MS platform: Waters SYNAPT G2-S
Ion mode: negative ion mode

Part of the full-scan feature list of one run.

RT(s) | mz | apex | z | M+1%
39 | 333.059 | 1.1e4 | 1 | 7
40 | 245.043 | 2.0e4 | 1 | 8
41 | 197.808 | 7.8e4 | 1 | 1
41 | 195.811 | 5.3e4 | - | -
41 | 201.802 | 5.8e3 | - | -
42 | 160.842 | 4.3e4 | 1 | 2
42 | 164.836 | 1.1e4 | - | -
43 | 271.004 | 6.8e4 | 1 | 6
43 | 334.077 | 1.4e4 | - | -
43 | 433.056 | 1.1e4 | - | -
43 | 286.978 | 9.2e3 | - | -
43 | 79.957 | 8.3e3 | - | -
43 | 344.018 | 8.0e3 | - | -
43 | 448.111 | 7.5e3 | 1 | 17
44 | 377.085 | 1.6e6 | 1 | 10
44 | 539.137 | 3.4e5 | 1 | 15
44 | 124.008 | 2.7e5 | 1 | 2
44 | 466.122 | 2.2e5 | 1 | 14
44 | 161.046 | 1.0e5 | 1 | 6
44 | 195.051 | 7.1e4 | 1 | 7
44 | 286.060 | 6.0e4 | 1 | 10
44 | 341.108 | 4.4e4 | 1 | 12
44 | 179.056 | 4.2e4 | - | -
44 | 166.018 | 2.8e4 | 1 | 10
44 | 281.087 | 2.4e4 | - | -
44 | 215.033 | 1.5e4 | - | -
44 | 165.040 | 1.3e4 | - | -
44 | 146.046 | 1.3e4 | - | -
44 | 263.077 | 1.2e4 | - | -
44 | 337.077 | 1.2e4 | - | -
44 | 101.025 | 7.7e3 | - | -
44 | 376.100 | 6.5e3 | - | -
44 | 196.028 | 6.3e3 | - | -
44 | 177.041 | 5.4e3 | - | -
44 | 143.035 | 5.4e3 | - | -
44 | 256.049 | 4.9e3 | - | -
44 | 217.030 | 4.8e3 | - | -
46 | 470.150 | 4.2e4 | - | -
46 | 383.117 | 2.6e4 | 1 | 16
46 | 221.066 | 1.5e4 | - | -
46 | 503.160 | 6.0e3 | 1 | 23
47 | 267.073 | 2.8e5 | - | -
47 | 628.174 | 2.1e5 | 1 | 20
47 | 151.026 | 9.9e4 | - | -
47 | 283.068 | 5.2e4 | - | -
47 | 290.088 | 4.3e4 | 1 | 10
47 | 128.035 | 3.1e4 | 1 | 7
47 | 429.125 | 2.7e4 | 1 | 19
47 | 135.031 | 2.4e4 | - | -
47 | 790.226 | 2.0e4 | 1 | 26
47 | 200.056 | 1.4e4 | 1 | 11
47 | 346.055 | 8.5e3 | - | -
47 | 180.066 | 8.5e3 | - | -
47 | 133.014 | 8.1e3 | - | -
47 | 414.069 | 7.1e3 | - | -
47 | 108.020 | 6.8e3 | - | -
47 | 610.164 | 4.8e3 | - | -
48 | 142.051 | 9.5e3 | - | -
48 | 439.085 | 4.9e3 | - | -
48 | 115.004 | 4.6e3 | - | -
49 | 431.139 | 5.6e4 | 1 | 15
49 | 593.191 | 1.2e4 | 1 | 25
50 | 201.038 | 1.2e5 | - | -
50 | 89.024 | 7.0e4 | 1 | 3
50 | 217.012 | 8.3e3 | - | -
50 | 228.085 | 6.4e3 | - | -
50 | 236.021 | 6.1e3 | - | -
50 | 260.057 | 5.1e3 | - | -
50 | 266.075 | 4.7e3 | - | -
51 | 130.087 | 1.8e4 | 1 | 8
51 | 242.101 | 1.0e4 | - | -
52 | 157.012 | 1.6e4 | - | -
52 | 154.062 | 1.4e4 | 1 | 9
52 | 198.075 | 9.0e3 | - | -
52 | 292.986 | 5.4e3 | - | -
54 | 112.986 | 3.3e4 | 1 | 2
54 | 248.960 | 1.9e4 | 1 | 5
54 | 264.934 | 1.2e4 | - | -
54 | 180.973 | 1.1e4 | - | -
54 | 332.921 | 9.2e3 | - | -
54 | 316.947 | 8.1e3 | 1 | 7
54 | 348.895 | 6.1e3 | - | -
54 | 416.882 | 5.3e3 | - | -
54 | 484.869 | 5.1e3 | - | -
54 | 400.908 | 4.9e3 | - | -
54 | 500.843 | 4.7e3 | - | -
57 | 174.956 | 4.9e3 | - | -
64 | 201.038 | 6.6e3 | 1 | 8
64 | 240.048 | 5.1e3 | - | -
65 | 330.046 | 4.8e4 | 1 | 13
65 | 135.031 | 4.1e4 | 1 | 5
65 | 128.035 | 2.3e4 | - | -
65 | 346.055 | 1.7e4 | - | -
65 | 290.087 | 7.5e3 | - | -
65 | 302.050 | 7.3e3 | - | -
65 | 92.026 | 6.0e3 | - | -
66 | 151.026 | 3.6e5 | 1 | 5
66 | 325.041 | 2.2e4 | 1 | 14
66 | 108.020 | 1.9e4 | 1 | 4
68 | 611.142 | 2.7e4 | 1 | 25
68 | 633.124 | 1.0e4 | 1 | 26
68 | 655.106 | 5.5e3 | 1 | 27
72 | 243.062 | 9.1e4 | 1 | 8
72 | 200.056 | 1.8e4 | 1 | 11
72 | 110.025 | 6.7e3 | 1 | 5
74 | 180.067 | 3.8e4 | 1 | 8
74 | 383.121 | 8.5e3 | 1 | 19
74 | 292.079 | 5.0e3 | 1 | 12
74 | 405.103 | 5.0e3 | 1 | 19
75 | 333.142 | 6.9e3 | 1 | 16
79 | 242.101 | 5.6e3 | 1 | 13
85 | 256.116 | 1.1e4 | 1 | 13
86 | 283.164 | 3.5e4 | 1 | 11
86 | 130.087 | 2.9e4 | 1 | 8
86 | 446.194 | 5.5e3 | 1 | 21
87 | 198.075 | 7.4e3 | 1 | 10
93 | 420.149 | 3.3e4 | 1 | 16
93 | 432.112 | 8.2e3 | - | -
93 | 710.210 | 5.9e3 | 1 | 31
93 | 142.051 | 4.9e3 | - | -
94 | 267.073 | 5.9e5 | 1 | 9
94 | 557.134 | 8.3e4 | 1 | 19
94 | 135.031 | 2.0e4 | 1 | 5
94 | 847.194 | 1.8e4 | 1 | 32
94 | 325.031 | 5.6e3 | 1 | 14
95 | 625.121 | 7.7e3 | 1 | 29
95 | 582.201 | 7.2e3 | 1 | 28
96 | 335.060 | 1.6e4 | 1 | 14
96 | 393.102 | 5.1e3 | 1 | 17
98 | 282.084 | 8.0e3 | 1 | 10
102 | 429.125 | 3.3e4 | 1 | 18
102 | 497.112 | 1.0e4 | 1 | 18
102 | 383.114 | 4.8e3 | 1 | 21
124 | 151.026 | 5.6e3 | 1 | 8
124 | 305.049 | 4.8e3 | 1 | 13
125 | 283.068 | 3.7e4 | 1 | 10
125 | 351.055 | 7.0e3 | 1 | 14
154 | 294.029 | 5.2e3 | 1 | 14
156 | 164.072 | 7.9e4 | 1 | 8
156 | 351.132 | 6.7e4 | 1 | 17
156 | 232.059 | 2.5e4 | 1 | 11
156 | 147.045 | 1.4e4 | 1 | 9
156 | 538.192 | 6.2e3 | 1 | 34
156 | 606.179 | 5.7e3 | 1 | 29
156 | 487.106 | 5.1e3 | 1 | 24
184 | 218.104 | 2.9e4 | 1 | 9
184 | 286.091 | 1.2e4 | 1 | 11
185 | 662.155 | 1.3e4 | 1 | 29
198 | 134.048 | 7.0e3 | 1 | 6
201 | 295.139 | 5.3e3 | - | -
209 | 181.051 | 8.3e3 | - | -
219 | 203.083 | 4.6e4 | 1 | 10
219 | 271.070 | 2.4e4 | 1 | 12
219 | 225.065 | 1.1e4 | 1 | 18
219 | 429.153 | 7.4e3 | 1 | 21
219 | 293.052 | 5.4e3 | 1 | 12
235 | 415.230 | 4.8e3 | 1 | 23
241 | 272.015 | 7.5e3 | - | -
241 | 138.056 | 7.0e3 | 1 | 10
241 | 204.028 | 5.7e3 | 1 | 11
288 | 447.066 | 5.5e3 | 1 | 18
312 | 404.192 | 5.3e3 | 1 | 20
316 | 112.986 | 7.3e3 | - | -
327 | 202.108 | 1.8e4 | 1 | 10
331 | 195.064 | 5.8e3 | 1 | 8
335 | 172.098 | 9.5e3 | 1 | 7
343 | 236.092 | 8.1e3 | 1 | 15
348 | 174.956 | 8.5e3 | - | -
348 | 248.960 | 6.0e3 | - | -
355 | 226.108 | 5.1e3 | 1 | 11
360 | 387.202 | 5.4e3 | 1 | 19
361 | 337.038 | 1.7e4 | 1 | 15
361 | 530.277 | 6.0e3 | 1 | 34
363 | 500.267 | 9.8e3 | 1 | 27
364 | 514.283 | 1.1e4 | - | -
372 | 321.043 | 1.1e5 | 1 | 14
372 | 343.025 | 1.1e4 | 1 | 15
374 | 530.277 | 5.9e4 | 1 | 27
374 | 359.124 | 1.0e4 | - | -
374 | 598.264 | 7.9e3 | 1 | 35
375 | 165.979 | 2.6e4 | 1 | 8
375 | 297.134 | 8.1e3 | - | -
375 | 304.060 | 5.1e3 | - | -
375 | 326.042 | 5.0e3 | - | -
376 | 241.073 | 1.7e4 | 1 | 16
379 | 209.079 | 2.0e4 | 1 | 10
379 | 187.097 | 1.6e4 | 1 | 10
379 | 277.067 | 5.3e3 | - | -
384 | 377.069 | 6.1e3 | 1 | 15
386 | 514.378 | 1.5e5 | 1 | 12
386 | 360.148 | 1.0e4 | 1 | 11
386 | 660.340 | 6.1e3 | 1 | 38
387 | 650.257 | 2.1e4 | 1 | 34
387 | 718.244 | 1.3e4 | 1 | 33
387 | 572.241 | 7.5e3 | - | -
387 | 786.229 | 7.4e3 | 1 | 33
390 | 582.270 | 2.5e5 | 1 | 25
390 | 510.252 | 1.5e4 | 1 | 28
390 | 515.176 | 5.6e3 | - | -
390 | 515.051 | 5.4e3 | 1 | 28
